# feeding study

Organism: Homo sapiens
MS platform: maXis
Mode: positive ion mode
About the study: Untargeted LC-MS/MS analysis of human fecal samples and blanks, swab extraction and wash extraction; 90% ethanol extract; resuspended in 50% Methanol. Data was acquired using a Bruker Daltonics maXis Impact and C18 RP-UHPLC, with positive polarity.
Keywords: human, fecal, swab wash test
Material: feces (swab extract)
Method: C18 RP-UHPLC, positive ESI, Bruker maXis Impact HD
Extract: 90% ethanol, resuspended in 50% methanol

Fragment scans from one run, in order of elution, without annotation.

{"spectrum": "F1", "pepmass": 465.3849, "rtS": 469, "peaks": [[89.0608, 15], [123.0415, 8], [123.0808, 13], [133.0892, 12], [137.1043, 8], [165.0937, 100], [166.0962, 8], [193.0847, 7], [205.1244, 12], [209.0833, 6], [235.1350, 8], [279.1177, 6], [463.2627, 7], [463.3044, 9]]}

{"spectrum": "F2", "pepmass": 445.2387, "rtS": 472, "peaks": [[165.0932, 6], [179.0704, 9], [259.0371, 8], [287.1057, 3], [315.1010, 10], [333.1122, 7], [343.1718, 3], [371.1635, 2], [389.1761, 14], [390.1795, 2], [443.3408, 100], [445.2383, 26]]}

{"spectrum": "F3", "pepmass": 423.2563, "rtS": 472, "peaks": [[134.9860, 20], [152.9969, 33], [162.9815, 39], [180.9922, 100], [181.9950, 3], [199.0029, 8], [237.0550, 5], [281.1391, 4], [365.1984, 8]]}

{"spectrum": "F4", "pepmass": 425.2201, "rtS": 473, "peaks": [[123.0424, 4], [134.9860, 18], [152.9969, 35], [162.9814, 31], [180.9923, 72], [199.0031, 5], [207.0655, 4], [281.1393, 21], [309.1356, 6], [327.1442, 5], [365.1979, 52], [366.2027, 11], [369.1567, 4], [425.2197, 100]]}

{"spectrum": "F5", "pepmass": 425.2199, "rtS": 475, "peaks": [[123.0440, 6], [134.9849, 7], [152.9978, 12], [162.9810, 15], [180.9920, 37], [237.1160, 5], [281.1389, 25], [282.1431, 4], [309.1338, 6], [327.1421, 5], [365.1978, 56], [366.2009, 10], [369.1558, 5], [425.2193, 100]]}

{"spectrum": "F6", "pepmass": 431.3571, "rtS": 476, "peaks": [[95.0508, 9], [97.0673, 8], [109.1014, 7], [111.0821, 8], [113.0608, 6], [123.0437, 14], [123.0827, 17], [151.0773, 100], [152.0801, 17], [157.0189, 7], [203.1113, 9], [209.0792, 10], [221.1189, 7], [429.3194, 12]]}

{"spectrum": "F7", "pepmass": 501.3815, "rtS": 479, "peaks": [[123.0438, 11], [123.0806, 3], [139.0774, 2], [179.1077, 3], [197.0816, 2], [209.0814, 5], [211.0971, 3], [223.0940, 2], [237.1143, 3], [253.1081, 3], [255.1230, 4], [295.1543, 3], [499.2586, 3], [501.3820, 100]]}

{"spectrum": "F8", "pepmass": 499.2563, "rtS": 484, "peaks": [[123.0441, 100], [123.0832, 63], [137.0583, 65], [153.0915, 33], [177.0907, 40], [181.0870, 72], [193.0850, 32], [197.0800, 40], [209.0817, 59], [223.0977, 69], [235.1327, 34], [251.1277, 42], [255.1249, 42], [497.2806, 87]]}

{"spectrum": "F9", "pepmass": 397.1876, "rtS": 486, "peaks": [[95.0872, 25], [109.1047, 30], [121.1021, 22], [123.0419, 41], [123.0817, 51], [179.0715, 26], [179.1078, 22], [193.0842, 26], [197.0806, 19], [209.0793, 100], [237.1137, 32], [251.1305, 21], [267.1193, 30], [395.2113, 26]]}

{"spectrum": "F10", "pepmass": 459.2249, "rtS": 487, "peaks": [[97.0652, 7], [113.0619, 4], [123.0432, 11], [123.0824, 8], [165.0936, 7], [179.0724, 4], [179.1072, 5], [181.0875, 9], [197.0803, 9], [209.0826, 5], [237.1115, 5], [255.1231, 13], [267.1230, 4], [457.3548, 100]]}

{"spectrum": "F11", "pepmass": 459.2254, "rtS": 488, "peaks": [[99.0446, 5], [123.0431, 15], [123.0810, 9], [137.0601, 6], [181.0894, 6], [183.0656, 6], [195.1024, 7], [197.0816, 5], [225.0442, 5], [237.1115, 6], [255.1228, 9], [299.0650, 5], [329.1600, 8], [457.3555, 100]]}

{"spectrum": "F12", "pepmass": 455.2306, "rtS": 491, "peaks": [[123.0426, 74], [123.0826, 61], [137.0586, 38], [165.0913, 49], [177.0899, 32], [181.0874, 47], [193.0871, 31], [197.0819, 53], [205.1613, 43], [209.0816, 100], [233.1564, 33], [235.1348, 34], [237.1126, 36], [255.1219, 28]]}

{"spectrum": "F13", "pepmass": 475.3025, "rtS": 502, "peaks": [[123.0430, 17], [123.0814, 12], [137.0591, 14], [181.0848, 10], [193.0841, 9], [197.0788, 13], [251.0497, 95], [252.0544, 15], [307.1125, 100], [308.1157, 19], [363.1768, 91], [364.1765, 18], [419.2430, 9], [473.3300, 8]]}

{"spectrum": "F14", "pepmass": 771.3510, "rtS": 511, "peaks": [[123.0433, 38], [137.0581, 25], [151.0027, 41], [209.0816, 23], [257.0290, 25], [341.3078, 26], [347.2972, 31], [437.2910, 33], [459.2764, 45], [477.2889, 52], [519.2994, 27], [537.3097, 47], [579.3162, 47], [771.3464, 100]]}

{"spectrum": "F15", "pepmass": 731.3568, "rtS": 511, "peaks": [[123.0436, 37], [171.0301, 36], [181.0864, 41], [197.0812, 47], [209.0792, 49], [255.1230, 40], [267.0155, 47], [329.1585, 32], [341.3090, 65], [383.3183, 65], [385.1857, 37], [437.2932, 100], [557.3339, 47], [729.4832, 32]]}

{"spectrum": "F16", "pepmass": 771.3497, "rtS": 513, "peaks": [[123.0430, 48], [137.0587, 30], [151.0021, 64], [209.0785, 46], [237.1117, 32], [257.0272, 42], [347.2981, 39], [437.2942, 31], [459.2771, 59], [477.2878, 75], [519.2979, 31], [537.3038, 56], [579.3175, 55], [771.3477, 100]]}

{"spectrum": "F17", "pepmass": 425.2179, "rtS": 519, "peaks": [[95.0861, 13], [121.1012, 14], [123.0421, 21], [123.0821, 23], [135.0809, 14], [163.0736, 16], [163.1147, 16], [165.0926, 100], [177.0896, 22], [181.0866, 20], [193.0858, 14], [205.1255, 17], [237.1131, 23], [423.2430, 16]]}

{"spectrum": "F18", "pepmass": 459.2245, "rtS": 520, "peaks": [[123.0428, 65], [123.0813, 28], [137.0592, 36], [139.0759, 19], [165.0919, 100], [179.0724, 18], [181.0852, 20], [183.0647, 34], [197.0807, 38], [209.0812, 25], [237.1107, 19], [251.1293, 19], [253.1438, 20], [255.1225, 29]]}

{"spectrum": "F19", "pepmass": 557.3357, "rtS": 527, "peaks": [[95.0869, 31], [123.0422, 47], [137.0589, 20], [171.0296, 56], [181.0846, 22], [237.1117, 21], [267.2697, 29], [295.1549, 19], [341.3068, 100], [342.3120, 26], [383.3166, 38], [409.2961, 37], [437.2941, 79], [438.2980, 20]]}

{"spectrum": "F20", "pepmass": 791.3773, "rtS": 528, "peaks": [[171.0303, 19], [213.0409, 34], [267.0141, 20], [267.2709, 21], [341.3073, 65], [383.3183, 56], [409.2977, 20], [437.2940, 100], [438.2967, 26], [469.3206, 22], [497.3151, 22], [515.3226, 37], [516.3300, 19], [557.3348, 47]]}

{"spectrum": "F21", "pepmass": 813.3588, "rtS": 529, "peaks": [[123.0416, 31], [137.0592, 31], [151.0012, 87], [197.0786, 31], [209.0801, 35], [437.2958, 41], [459.2745, 71], [477.2884, 75], [478.2864, 39], [519.2950, 44], [579.3188, 100], [580.3182, 33], [810.0289, 36], [813.3567, 96]]}

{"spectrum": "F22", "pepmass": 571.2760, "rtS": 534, "peaks": [[123.0428, 100], [123.0825, 36], [137.0591, 38], [181.0861, 56], [195.0992, 33], [197.0779, 39], [209.0808, 53], [237.1111, 40], [255.1220, 35], [267.1205, 46], [295.1524, 38], [311.1469, 40], [325.1651, 38], [329.1588, 37]]}

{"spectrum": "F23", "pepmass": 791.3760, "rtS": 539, "peaks": [[123.0437, 23], [171.0295, 24], [213.0406, 41], [267.0136, 33], [267.2705, 25], [285.0274, 22], [341.3074, 72], [383.3177, 42], [427.3098, 39], [437.2923, 100], [438.2970, 29], [469.3178, 58], [515.3254, 74], [557.3346, 29]]}

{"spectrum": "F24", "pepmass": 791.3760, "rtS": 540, "peaks": [[123.0423, 27], [171.0300, 42], [213.0417, 40], [267.0158, 49], [267.2714, 32], [341.3073, 100], [383.3179, 62], [409.2987, 27], [427.3099, 73], [437.2919, 98], [438.2952, 41], [469.3198, 65], [515.3251, 64], [557.3369, 36]]}

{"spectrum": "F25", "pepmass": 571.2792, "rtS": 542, "peaks": [[123.0420, 100], [137.0573, 53], [181.0838, 58], [183.0658, 30], [195.0999, 58], [197.0795, 58], [209.0785, 67], [211.0951, 31], [223.0959, 25], [253.1051, 35], [255.1212, 26], [313.1608, 24], [325.1660, 25], [329.1605, 52]]}

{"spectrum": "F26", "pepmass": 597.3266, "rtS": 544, "peaks": [[123.0433, 54], [123.0822, 38], [181.0866, 40], [193.0831, 41], [195.0989, 33], [197.0785, 33], [209.0788, 37], [223.0952, 36], [237.1101, 43], [295.1164, 24], [295.1517, 27], [329.1594, 27], [341.3097, 34], [597.3270, 100]]}

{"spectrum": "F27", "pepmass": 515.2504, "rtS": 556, "peaks": [[123.0415, 100], [123.0813, 24], [137.0576, 33], [139.0754, 32], [163.0742, 23], [181.0856, 62], [193.0823, 25], [195.0990, 39], [197.0804, 59], [209.0779, 30], [237.1122, 35], [251.1283, 38], [267.1224, 33], [325.1622, 29]]}

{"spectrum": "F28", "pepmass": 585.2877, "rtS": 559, "peaks": [[123.0428, 65], [181.0843, 51], [193.0842, 34], [195.1014, 33], [197.0791, 51], [209.0804, 60], [237.1096, 57], [255.1207, 32], [267.1240, 31], [299.1397, 100], [300.1443, 33], [323.1481, 32], [329.1588, 35], [341.1615, 38]]}

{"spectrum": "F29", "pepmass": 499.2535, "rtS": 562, "peaks": [[123.0424, 100], [123.0809, 36], [137.0583, 39], [137.0964, 28], [181.0854, 73], [183.0641, 33], [195.1012, 46], [197.0819, 35], [223.0964, 37], [235.1315, 29], [237.1117, 68], [251.1267, 37], [255.1215, 45], [295.1537, 36]]}

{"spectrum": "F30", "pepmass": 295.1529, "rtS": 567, "peaks": [[93.0715, 11], [109.1026, 11], [121.1015, 14], [123.0426, 24], [123.0811, 27], [179.0680, 56], [207.1023, 12], [223.0962, 15], [235.0953, 17], [235.1312, 19], [237.1096, 100], [238.1134, 12], [293.1357, 20], [295.1541, 23]]}

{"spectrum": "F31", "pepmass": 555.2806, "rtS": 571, "peaks": [[123.0427, 100], [123.0817, 31], [137.0584, 29], [179.0698, 26], [179.1068, 33], [181.0855, 35], [193.0838, 31], [195.1007, 31], [197.0796, 33], [223.0952, 30], [237.1104, 35], [295.1531, 44], [313.1641, 34], [552.6353, 35]]}

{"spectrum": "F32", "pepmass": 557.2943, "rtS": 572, "peaks": [[123.0428, 100], [123.0816, 39], [137.0586, 54], [181.0847, 70], [195.1002, 51], [209.0787, 50], [223.0937, 39], [237.1115, 58], [251.1272, 46], [255.1216, 47], [295.1524, 53], [313.1643, 36], [329.1591, 35], [555.2790, 38]]}

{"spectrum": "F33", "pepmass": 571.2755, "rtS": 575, "peaks": [[123.0419, 100], [137.0580, 68], [181.0854, 84], [193.0854, 39], [195.1026, 47], [197.0790, 65], [209.0800, 30], [237.1107, 53], [255.1196, 51], [283.1198, 33], [295.1533, 39], [313.1650, 33], [329.1594, 64], [569.2967, 36]]}

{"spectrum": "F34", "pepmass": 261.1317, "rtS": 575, "peaks": [[95.0859, 8], [123.0817, 17], [123.1222, 5], [137.1016, 5], [163.1111, 6], [259.1153, 14], [261.1309, 100]]}

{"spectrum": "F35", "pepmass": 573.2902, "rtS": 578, "peaks": [[123.0423, 100], [137.0570, 49], [181.0832, 89], [193.0863, 41], [195.1000, 47], [197.0777, 39], [209.0800, 43], [223.0951, 44], [237.1099, 45], [255.1216, 56], [311.1484, 54], [313.1656, 43], [329.1579, 66], [571.4751, 88]]}

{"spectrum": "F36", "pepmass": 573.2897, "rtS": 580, "peaks": [[123.0422, 87], [137.0592, 65], [181.0842, 58], [195.1006, 48], [197.0797, 36], [209.0781, 55], [237.1118, 49], [253.1036, 36], [255.1216, 44], [295.1547, 32], [311.1476, 37], [329.1580, 100], [515.4536, 32], [571.4714, 81]]}

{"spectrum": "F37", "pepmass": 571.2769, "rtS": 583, "peaks": [[123.0422, 100], [123.0815, 37], [179.0685, 39], [181.0838, 54], [195.0986, 46], [197.0782, 51], [209.0781, 68], [223.0933, 40], [237.1125, 63], [255.1234, 57], [267.1201, 51], [311.1482, 48], [325.1635, 41], [329.1588, 76]]}

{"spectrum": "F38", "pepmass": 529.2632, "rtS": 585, "peaks": [[123.0425, 100], [123.0819, 37], [137.0580, 50], [181.0851, 47], [193.0841, 36], [195.1012, 35], [197.0785, 51], [209.0793, 62], [223.0945, 38], [237.1097, 35], [255.1238, 30], [267.1209, 55], [271.1150, 32], [283.1165, 34]]}

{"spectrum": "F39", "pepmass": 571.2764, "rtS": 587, "peaks": [[123.0420, 100], [137.0587, 47], [179.0695, 49], [181.0860, 62], [183.0631, 40], [193.0843, 46], [195.0999, 35], [197.0786, 55], [209.0810, 51], [237.1107, 72], [255.1243, 49], [295.1518, 41], [311.1471, 46], [329.1599, 63]]}

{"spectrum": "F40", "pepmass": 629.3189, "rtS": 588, "peaks": [[123.0421, 100], [137.0578, 90], [181.0860, 54], [193.0833, 38], [195.1000, 51], [197.0797, 86], [209.0800, 64], [237.1101, 72], [255.1200, 61], [267.1197, 47], [311.1490, 41], [323.1490, 59], [329.1582, 76], [369.1906, 39]]}

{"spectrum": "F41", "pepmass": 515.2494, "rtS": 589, "peaks": [[123.0426, 100], [123.0818, 37], [137.0593, 36], [181.0837, 70], [193.0831, 29], [197.0787, 47], [209.0792, 53], [223.0930, 26], [237.1102, 38], [253.1066, 28], [255.1220, 54], [295.1581, 28], [309.1672, 28], [325.1636, 27]]}

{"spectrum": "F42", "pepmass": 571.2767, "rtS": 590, "peaks": [[123.0424, 100], [123.0808, 48], [137.0583, 56], [181.0846, 61], [193.0844, 44], [197.0803, 68], [209.0805, 49], [237.1110, 51], [251.1271, 36], [255.1225, 47], [267.1211, 37], [311.1467, 38], [329.1565, 51], [569.2988, 40]]}

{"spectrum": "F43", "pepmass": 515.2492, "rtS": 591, "peaks": [[123.0429, 100], [123.0821, 59], [137.0582, 57], [179.1073, 38], [181.0845, 61], [193.0874, 40], [195.1007, 41], [197.0784, 65], [209.0793, 66], [237.1131, 40], [239.0895, 36], [255.1221, 43], [267.1231, 40], [271.1174, 34]]}

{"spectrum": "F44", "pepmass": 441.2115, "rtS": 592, "peaks": [[123.0425, 100], [123.0807, 47], [123.1187, 21], [137.0589, 31], [179.0691, 26], [181.0839, 60], [193.0839, 32], [195.0998, 32], [197.0801, 33], [209.0796, 39], [237.1110, 45], [251.1291, 27], [255.1220, 27], [439.2297, 22]]}

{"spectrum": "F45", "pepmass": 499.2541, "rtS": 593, "peaks": [[123.0427, 100], [123.0814, 56], [177.0897, 33], [179.0682, 38], [181.0843, 73], [195.1006, 65], [197.0801, 44], [209.0781, 42], [235.1328, 41], [237.1112, 62], [251.1282, 41], [255.1205, 38], [267.1201, 34], [295.1540, 42]]}

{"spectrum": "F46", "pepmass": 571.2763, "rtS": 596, "peaks": [[123.0431, 100], [137.0577, 52], [181.0842, 78], [195.1005, 47], [197.0785, 73], [209.0808, 75], [237.1099, 64], [251.1264, 38], [255.1211, 64], [267.1226, 48], [295.1523, 40], [311.1504, 39], [325.1620, 58], [329.1584, 69]]}

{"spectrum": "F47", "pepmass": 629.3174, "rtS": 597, "peaks": [[123.0427, 91], [123.0805, 58], [137.0584, 84], [181.0851, 80], [197.0796, 55], [209.0797, 97], [237.1090, 65], [255.1224, 58], [311.1462, 58], [323.1478, 40], [325.1633, 46], [327.1428, 38], [329.1604, 100], [341.1587, 44]]}

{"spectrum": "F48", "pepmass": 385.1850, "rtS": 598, "peaks": [[97.0650, 25], [109.1012, 22], [121.0641, 25], [123.0437, 50], [123.0811, 30], [137.0587, 37], [137.0978, 30], [139.0762, 23], [181.0841, 34], [183.0641, 69], [195.0994, 29], [197.0799, 43], [253.1068, 21], [255.1222, 100]]}

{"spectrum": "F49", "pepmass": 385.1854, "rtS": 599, "peaks": [[109.1015, 19], [123.0421, 67], [123.0816, 29], [125.0221, 20], [137.0588, 29], [139.0762, 19], [179.1064, 18], [181.0859, 30], [183.0643, 59], [195.0993, 18], [197.0779, 31], [237.1109, 25], [251.1277, 18], [255.1218, 100]]}

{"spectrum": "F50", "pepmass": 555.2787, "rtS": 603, "peaks": [[123.0421, 100], [123.0804, 43], [137.0582, 81], [179.0682, 46], [181.0846, 71], [193.0847, 41], [195.0994, 65], [209.0782, 41], [223.0947, 42], [235.1312, 42], [237.1115, 73], [295.1524, 67], [311.1478, 49], [552.6393, 76]]}

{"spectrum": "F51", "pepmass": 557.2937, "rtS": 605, "peaks": [[123.0426, 100], [137.0582, 40], [181.0843, 58], [193.0848, 33], [195.0996, 33], [197.0797, 64], [209.0807, 47], [237.1118, 62], [251.1246, 32], [253.1046, 36], [255.1224, 50], [295.1546, 44], [311.1511, 45], [557.2950, 33]]}

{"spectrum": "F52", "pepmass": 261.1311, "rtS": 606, "peaks": [[93.0721, 6], [95.0498, 6], [95.0879, 5], [97.0660, 5], [109.0609, 5], [109.1011, 7], [119.0863, 7], [123.0813, 11], [135.0780, 5], [139.1156, 5], [145.1028, 4], [205.0841, 6], [259.1180, 21], [261.1303, 100]]}

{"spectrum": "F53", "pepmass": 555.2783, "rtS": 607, "peaks": [[123.0419, 100], [123.0809, 38], [181.0852, 76], [195.0989, 52], [209.0810, 47], [237.1107, 55], [251.1285, 33], [255.1212, 38], [267.1220, 39], [295.1532, 56], [311.1489, 40], [323.1506, 33], [552.6394, 73], [555.2772, 32]]}

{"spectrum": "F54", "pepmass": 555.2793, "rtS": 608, "peaks": [[123.0426, 97], [123.0816, 55], [137.0573, 54], [181.0845, 75], [193.0852, 61], [195.1003, 62], [197.0785, 46], [209.0787, 50], [223.0940, 47], [237.1104, 75], [255.1225, 45], [267.1221, 49], [295.1538, 52], [552.6368, 100]]}

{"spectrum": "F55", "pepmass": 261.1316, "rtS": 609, "peaks": [[99.0435, 4], [101.0628, 6], [104.0608, 4], [109.1061, 5], [113.0617, 4], [119.0872, 4], [123.0795, 10], [179.1076, 5], [205.1247, 5], [259.1160, 18], [261.1313, 100]]}

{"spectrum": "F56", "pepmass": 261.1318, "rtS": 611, "peaks": [[67.0555, 3], [95.0499, 4], [97.0653, 4], [101.0605, 5], [107.0857, 5], [109.0637, 5], [123.0830, 13], [123.1165, 4], [137.0972, 9], [147.0785, 6], [161.1311, 4], [179.1061, 3], [259.1141, 25], [261.1328, 100]]}

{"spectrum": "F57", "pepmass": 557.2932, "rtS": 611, "peaks": [[123.0420, 100], [123.0815, 39], [137.0583, 51], [165.0541, 38], [181.0843, 92], [195.0989, 50], [197.0788, 60], [209.0798, 43], [223.0964, 33], [237.1095, 50], [255.1217, 49], [267.1226, 35], [311.1449, 41], [329.1578, 34]]}

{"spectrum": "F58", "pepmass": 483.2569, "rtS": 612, "peaks": [[123.0426, 100], [123.0818, 50], [124.0881, 37], [181.0847, 70], [193.0837, 40], [195.1003, 46], [197.0785, 36], [209.0781, 62], [235.1335, 42], [237.1114, 86], [267.1215, 37], [295.1530, 36], [481.2762, 40], [483.2599, 37]]}

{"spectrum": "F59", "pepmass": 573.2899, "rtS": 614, "peaks": [[123.0421, 100], [123.0821, 48], [137.0582, 61], [179.1059, 37], [181.0849, 59], [193.0845, 35], [195.1012, 50], [197.0802, 61], [209.0806, 42], [223.0955, 35], [237.1097, 36], [255.1210, 44], [329.1577, 75], [571.4694, 45]]}

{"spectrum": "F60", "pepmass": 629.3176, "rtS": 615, "peaks": [[123.0418, 100], [123.0825, 38], [137.0575, 62], [181.0844, 50], [195.0999, 40], [197.0810, 57], [209.0801, 50], [237.1119, 62], [255.1223, 55], [295.1537, 36], [311.1473, 42], [323.1484, 40], [329.1588, 66], [341.1582, 44]]}

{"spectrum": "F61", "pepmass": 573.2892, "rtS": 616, "peaks": [[123.0423, 84], [123.0808, 64], [137.0576, 49], [181.0841, 71], [183.0639, 40], [195.0988, 56], [197.0805, 72], [209.0791, 45], [223.0956, 36], [237.1110, 50], [255.1198, 52], [313.1628, 41], [329.1560, 100], [571.4691, 54]]}

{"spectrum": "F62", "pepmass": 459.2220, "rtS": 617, "peaks": [[121.0639, 22], [123.0423, 100], [123.0811, 54], [137.0582, 66], [137.0952, 22], [139.0733, 22], [165.0539, 27], [181.0853, 49], [183.0632, 33], [193.0849, 22], [197.0786, 29], [251.1269, 25], [255.1217, 50], [269.1387, 28]]}

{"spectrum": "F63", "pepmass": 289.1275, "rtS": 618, "peaks": [[95.0860, 13], [97.0641, 8], [99.0458, 7], [105.0693, 8], [107.0860, 9], [111.0454, 9], [113.0605, 8], [119.0856, 9], [121.1016, 10], [123.0816, 22], [135.0793, 8], [137.1037, 9], [165.0931, 7], [289.1275, 100]]}

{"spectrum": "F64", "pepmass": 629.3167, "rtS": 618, "peaks": [[123.0423, 68], [137.0582, 39], [181.0842, 51], [195.1003, 56], [197.0792, 40], [209.0789, 42], [237.1109, 37], [255.1220, 57], [295.1521, 33], [311.1473, 37], [323.1471, 34], [329.1597, 100], [341.1576, 38], [627.5370, 46]]}

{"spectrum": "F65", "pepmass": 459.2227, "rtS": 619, "peaks": [[97.0655, 32], [109.1014, 40], [123.0425, 96], [123.0816, 100], [137.0584, 59], [138.0653, 31], [139.0751, 24], [179.0687, 28], [181.0839, 61], [183.0642, 28], [197.0799, 43], [237.1122, 33], [255.1213, 69], [269.1407, 22]]}

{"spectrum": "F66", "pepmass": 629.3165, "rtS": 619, "peaks": [[123.0427, 100], [137.0574, 41], [181.0847, 47], [193.0847, 40], [195.0998, 39], [197.0795, 55], [209.0797, 60], [237.1106, 40], [255.1224, 61], [323.1481, 52], [325.1652, 41], [329.1589, 78], [341.1590, 41], [627.5389, 69]]}

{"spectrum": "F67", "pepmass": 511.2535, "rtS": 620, "peaks": [[109.1021, 30], [123.0428, 100], [123.0802, 48], [137.0568, 38], [181.0837, 54], [193.0844, 31], [195.1004, 40], [197.0793, 45], [209.0805, 83], [223.0948, 36], [237.1113, 38], [267.1226, 60], [509.2711, 37], [511.2492, 33]]}

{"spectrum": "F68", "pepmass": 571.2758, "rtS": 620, "peaks": [[123.0424, 94], [137.0578, 51], [179.0685, 40], [181.0833, 100], [193.0850, 46], [195.1012, 39], [197.0802, 85], [209.0791, 78], [237.1109, 68], [255.1209, 55], [295.1535, 43], [311.1491, 36], [329.1560, 74], [569.2980, 36]]}

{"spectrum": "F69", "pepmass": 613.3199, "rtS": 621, "peaks": [[123.0420, 98], [137.0578, 63], [179.1067, 38], [181.0851, 61], [195.1005, 50], [209.0803, 50], [237.1104, 66], [255.1217, 67], [295.1534, 66], [311.1481, 42], [313.1649, 51], [329.1587, 100], [341.1586, 52], [613.3251, 30]]}

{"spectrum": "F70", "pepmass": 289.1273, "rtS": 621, "peaks": [[97.0667, 11], [109.0657, 7], [111.0810, 6], [113.0610, 6], [119.0839, 5], [121.1021, 7], [123.0819, 18], [133.1019, 10], [147.0819, 6], [149.0952, 7], [159.1158, 6], [169.0847, 8], [287.1154, 12], [289.1264, 100]]}

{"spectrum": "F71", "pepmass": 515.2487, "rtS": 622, "peaks": [[123.0428, 100], [123.0810, 51], [137.0586, 33], [139.0751, 24], [181.0844, 47], [183.0638, 24], [195.1018, 45], [197.0794, 61], [209.0815, 49], [211.0964, 25], [237.1109, 54], [255.1218, 46], [325.1625, 25], [513.2704, 25]]}

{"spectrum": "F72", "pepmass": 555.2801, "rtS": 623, "peaks": [[123.0419, 100], [123.0813, 41], [137.0589, 29], [177.0902, 29], [181.0841, 63], [193.0865, 28], [195.1006, 45], [197.0787, 38], [235.1304, 36], [237.1113, 56], [255.1225, 39], [295.1535, 38], [311.1460, 31], [552.6365, 58]]}

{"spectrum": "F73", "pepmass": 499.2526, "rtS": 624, "peaks": [[123.0425, 100], [123.0811, 50], [137.0578, 60], [179.0676, 50], [181.0837, 80], [195.1005, 51], [197.0809, 52], [223.0960, 43], [237.1093, 73], [251.1267, 38], [255.1211, 58], [267.1219, 47], [295.1536, 38], [499.2527, 40]]}

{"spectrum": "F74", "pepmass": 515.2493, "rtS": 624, "peaks": [[123.0433, 100], [123.0815, 40], [137.0586, 38], [139.0748, 26], [181.0843, 48], [195.1011, 37], [197.0796, 56], [209.0802, 54], [211.0950, 31], [223.0949, 27], [237.1110, 32], [255.1216, 59], [267.1217, 33], [513.2697, 28]]}

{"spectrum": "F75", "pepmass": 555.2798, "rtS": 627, "peaks": [[123.0430, 100], [123.0816, 53], [137.0583, 44], [179.0689, 41], [181.0847, 61], [193.0856, 42], [195.1010, 61], [237.1096, 65], [251.1273, 57], [253.1058, 40], [295.1531, 51], [309.1315, 40], [311.1446, 43], [552.6357, 92]]}

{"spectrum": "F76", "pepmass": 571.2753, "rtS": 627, "peaks": [[123.0422, 100], [123.0809, 46], [137.0575, 42], [139.0751, 34], [181.0847, 57], [183.0643, 31], [195.1007, 31], [197.0807, 48], [209.0799, 60], [223.0963, 31], [237.1122, 45], [255.1202, 45], [295.1525, 38], [329.1588, 73]]}

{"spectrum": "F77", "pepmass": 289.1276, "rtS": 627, "peaks": [[95.0849, 7], [99.0430, 6], [101.0607, 10], [107.0868, 6], [109.0650, 7], [111.0492, 10], [115.0749, 8], [121.1010, 10], [123.0816, 18], [135.0794, 6], [137.1002, 9], [243.1224, 6], [287.1100, 8], [289.1266, 100]]}

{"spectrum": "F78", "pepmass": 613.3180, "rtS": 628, "peaks": [[123.0422, 100], [123.0812, 56], [137.0572, 56], [179.1054, 52], [181.0847, 72], [195.1000, 57], [197.0797, 59], [209.0801, 64], [237.1106, 70], [255.1212, 58], [295.1527, 45], [311.1484, 47], [329.1592, 97], [341.1599, 54]]}

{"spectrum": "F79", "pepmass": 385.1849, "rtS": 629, "peaks": [[97.0649, 19], [121.0643, 24], [121.1014, 22], [123.0423, 63], [123.0809, 37], [124.0878, 19], [137.0599, 25], [179.0695, 20], [179.1071, 36], [181.0847, 37], [183.0626, 63], [195.1019, 23], [197.0790, 30], [255.1218, 100]]}

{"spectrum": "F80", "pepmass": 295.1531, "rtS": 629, "peaks": [[95.0864, 14], [97.0662, 15], [109.0649, 15], [121.1026, 16], [123.0430, 24], [123.0804, 44], [137.0964, 21], [179.0674, 88], [179.1057, 15], [195.0993, 43], [221.1149, 16], [235.1318, 22], [237.1106, 100], [295.1497, 34]]}

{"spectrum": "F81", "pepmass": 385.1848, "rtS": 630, "peaks": [[121.0640, 26], [123.0429, 68], [123.0799, 34], [125.0225, 21], [137.0578, 34], [137.0975, 27], [163.0729, 24], [179.1066, 24], [181.0820, 26], [183.0623, 67], [195.0988, 27], [197.0795, 30], [223.0952, 21], [255.1216, 100]]}

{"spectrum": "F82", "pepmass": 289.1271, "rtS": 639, "peaks": [[93.0703, 10], [97.0658, 23], [99.0443, 9], [109.0682, 11], [111.0466, 10], [121.1018, 19], [123.0809, 27], [123.1169, 9], [131.0708, 8], [133.0981, 7], [147.0803, 8], [151.0757, 7], [287.1153, 8], [289.1271, 100]]}

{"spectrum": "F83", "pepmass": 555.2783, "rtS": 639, "peaks": [[123.0424, 93], [123.0817, 45], [124.0884, 38], [179.0677, 34], [181.0834, 100], [195.1006, 57], [197.0790, 40], [209.0806, 41], [223.0964, 40], [237.1113, 44], [295.1504, 44], [311.1479, 46], [313.1600, 37], [552.6372, 81]]}

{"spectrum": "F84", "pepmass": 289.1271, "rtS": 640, "peaks": [[97.0655, 14], [101.0603, 5], [107.0840, 7], [109.0650, 7], [121.0641, 6], [121.1044, 9], [123.0814, 44], [123.1200, 5], [147.1215, 5], [159.1174, 10], [165.0901, 6], [179.1091, 5], [287.1130, 12], [289.1263, 100]]}

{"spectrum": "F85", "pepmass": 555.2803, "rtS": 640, "peaks": [[123.0417, 97], [123.0813, 100], [137.0578, 61], [181.0848, 81], [193.0846, 65], [195.1011, 51], [197.0801, 48], [209.0786, 39], [237.1119, 79], [255.1214, 48], [295.1538, 48], [309.1329, 39], [311.1448, 38], [552.6354, 81]]}

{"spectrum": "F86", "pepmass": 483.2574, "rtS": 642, "peaks": [[109.1014, 38], [123.0421, 98], [123.0805, 65], [124.0870, 100], [137.0576, 33], [137.0967, 35], [179.1054, 34], [181.0830, 56], [193.0833, 38], [209.0788, 49], [223.0959, 34], [237.1113, 58], [277.1407, 33], [295.1525, 51]]}

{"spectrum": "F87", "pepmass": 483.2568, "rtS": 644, "peaks": [[123.0425, 88], [123.0808, 64], [124.0865, 100], [137.0574, 34], [137.0957, 34], [177.0890, 29], [181.0853, 58], [193.0835, 36], [209.0809, 52], [223.0953, 30], [235.1320, 39], [237.1116, 64], [295.1521, 40], [483.2556, 41]]}

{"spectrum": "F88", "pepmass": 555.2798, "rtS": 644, "peaks": [[123.0416, 100], [123.0808, 65], [124.0878, 55], [137.0578, 39], [181.0836, 47], [193.0831, 58], [195.0988, 60], [209.0799, 63], [235.1303, 41], [237.1092, 59], [255.1217, 43], [295.1518, 44], [311.1471, 45], [552.6385, 99]]}

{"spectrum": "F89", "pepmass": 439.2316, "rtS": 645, "peaks": [[109.1010, 37], [123.0414, 76], [123.0806, 63], [123.1179, 28], [124.0873, 100], [137.0976, 31], [139.0752, 41], [179.1060, 31], [181.0839, 32], [193.0833, 35], [209.0799, 49], [237.1096, 48], [437.2249, 41], [439.2314, 42]]}

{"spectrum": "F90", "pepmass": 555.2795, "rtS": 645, "peaks": [[123.0428, 100], [123.0813, 74], [124.0876, 93], [137.0585, 43], [181.0837, 82], [193.0840, 40], [195.1004, 66], [209.0810, 46], [237.1096, 68], [251.1274, 49], [267.1202, 42], [295.1173, 49], [295.1520, 39], [552.6372, 61]]}

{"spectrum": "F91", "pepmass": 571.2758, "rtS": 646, "peaks": [[123.0426, 100], [123.0808, 88], [137.0580, 47], [181.0854, 71], [183.0632, 46], [195.1009, 58], [197.0792, 41], [209.0791, 42], [223.0947, 42], [237.1131, 60], [253.1046, 40], [255.1230, 68], [295.1537, 40], [329.1579, 69]]}
